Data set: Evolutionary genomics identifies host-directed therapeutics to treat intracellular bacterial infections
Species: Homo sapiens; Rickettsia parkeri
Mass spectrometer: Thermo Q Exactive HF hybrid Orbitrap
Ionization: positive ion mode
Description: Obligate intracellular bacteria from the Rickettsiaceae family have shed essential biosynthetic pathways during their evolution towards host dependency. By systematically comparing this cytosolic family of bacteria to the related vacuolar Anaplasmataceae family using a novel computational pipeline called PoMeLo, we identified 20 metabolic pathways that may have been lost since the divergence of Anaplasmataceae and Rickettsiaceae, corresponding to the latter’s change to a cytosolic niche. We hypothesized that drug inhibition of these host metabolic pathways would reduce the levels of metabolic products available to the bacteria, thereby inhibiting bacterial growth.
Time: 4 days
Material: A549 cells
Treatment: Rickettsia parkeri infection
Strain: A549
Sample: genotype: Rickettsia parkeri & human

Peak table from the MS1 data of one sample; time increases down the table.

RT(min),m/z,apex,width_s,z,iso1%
1.30,291.199,2.5e6,2,-,-
1.30,116.071,1.5e6,6,-,-
1.30,337.237,9.0e5,2,-,-
1.30,240.180,8.1e5,3,-,-
1.30,314.217,7.2e5,2,-,-
1.30,157.083,7.0e5,2,-,-
1.30,386.873,7.0e5,3,-,-
1.30,176.092,5.6e5,2,-,-
1.30,256.063,5.3e5,2,-,-
1.30,395.906,3.9e5,3,-,-
1.30,382.243,3.7e5,2,-,-
1.30,473.812,3.6e5,3,-,-
1.30,245.136,3.5e5,3,-,-
1.30,182.941,3.0e5,10,-,-
1.30,202.122,3.0e5,4,-,-
1.30,209.154,2.8e5,4,-,-
1.30,166.086,2.8e5,4,-,-
1.30,475.812,2.7e5,2,-,-
1.30,339.136,7.2e5,2,-,-
1.30,316.187,6.8e5,2,-,-
1.30,394.907,5.2e5,3,-,-
1.30,235.026,5.0e5,2,-,-
1.30,188.164,4.9e5,2,-,-
1.30,289.248,4.6e5,2,-,-
1.30,592.372,3.5e5,2,-,-
1.30,61.047,2.9e5,2,-,-
1.30,248.149,2.7e5,2,-,-
1.31,317.189,7.5e5,2,-,-
1.31,491.309,5.9e5,2,2,74
1.31,144.102,4.0e5,2,-,-
1.31,180.175,3.0e5,2,-,-
1.31,266.173,2.6e5,2,-,-
1.32,295.995,1.5e6,2,-,-
1.32,156.986,1.2e6,2,-,-
1.32,454.861,1.2e6,2,-,-
1.32,179.128,1.2e6,3,-,-
1.32,254.968,1.1e6,2,-,-
1.32,456.859,6.9e5,2,-,-
1.32,248.977,6.8e5,2,-,-
1.32,530.882,6.8e5,2,1,40
1.32,136.022,6.6e5,14,-,-
1.32,196.155,5.6e5,3,-,-
1.32,462.895,5.2e5,2,1,49
1.32,268.983,5.1e5,2,-,-
1.32,249.975,4.9e5,3,-,-
1.32,277.933,4.9e5,3,-,-
1.32,270.983,4.2e5,2,-,-
1.32,491.851,3.9e5,2,-,-
1.32,468.886,3.6e5,2,-,-
1.32,423.863,3.5e5,3,-,-
1.32,290.003,3.3e5,2,-,-
1.32,386.947,3.2e5,2,-,-
1.32,187.133,9.8e5,2,-,-
1.32,400.898,3.9e5,3,-,-
1.32,373.887,3.2e5,2,-,-
1.32,267.996,2.6e5,2,-,-
1.33,117.102,1.2e6,2,-,-
1.33,166.050,6.8e5,3,-,-
1.33,303.173,6.8e5,2,-,-
1.33,513.322,5.4e5,2,2,90
1.33,388.872,2.7e5,3,-,-
1.34,143.959,2.3e6,4,-,-
1.34,231.159,4.5e5,4,-,-
1.34,395.251,4.0e5,2,-,-
1.34,307.132,2.7e5,2,-,-
1.34,374.083,1.4e6,2,-,-
1.34,74.060,8.3e5,2,-,-
1.34,255.042,5.8e5,2,-,-
1.34,320.885,4.7e5,2,-,-
1.34,535.335,4.1e5,2,2,73
1.35,323.142,1.8e6,2,-,-
1.35,227.175,1.8e6,2,-,-
1.35,284.206,1.1e6,3,-,-
1.35,115.088,4.2e5,2,-,-
1.35,214.077,3.7e5,3,-,-
1.35,94.065,2.4e5,3,-,-
1.36,172.097,2.8e6,2,-,-
1.36,284.058,2.4e6,1,-,-
1.36,90.055,1.5e6,2,-,-
1.36,162.076,1.4e6,2,-,-
1.36,234.134,1.1e6,2,-,-
1.36,213.148,5.2e5,3,-,-
1.36,360.212,4.9e5,2,-,-
1.36,292.175,4.7e5,2,-,-
1.36,514.322,3.5e5,1,-,-
1.36,233.175,2.6e5,2,-,-
1.36,129.102,2.3e6,1,-,-
1.36,238.165,1.8e6,2,-,-
1.36,142.123,1.7e6,2,-,-
1.36,267.180,1.6e6,2,-,-
1.36,270.042,1.6e6,2,-,-
1.36,288.155,1.3e6,1,-,-
1.36,296.170,1.3e6,2,-,-
1.36,202.144,1.3e6,2,-,-
1.36,226.165,1.1e6,1,-,-
1.36,337.237,1.0e6,2,-,-
1.36,348.274,9.8e5,1,-,-
1.36,97.065,9.4e5,2,-,-
1.36,353.232,8.8e5,2,-,-
1.36,153.091,8.3e5,2,-,-
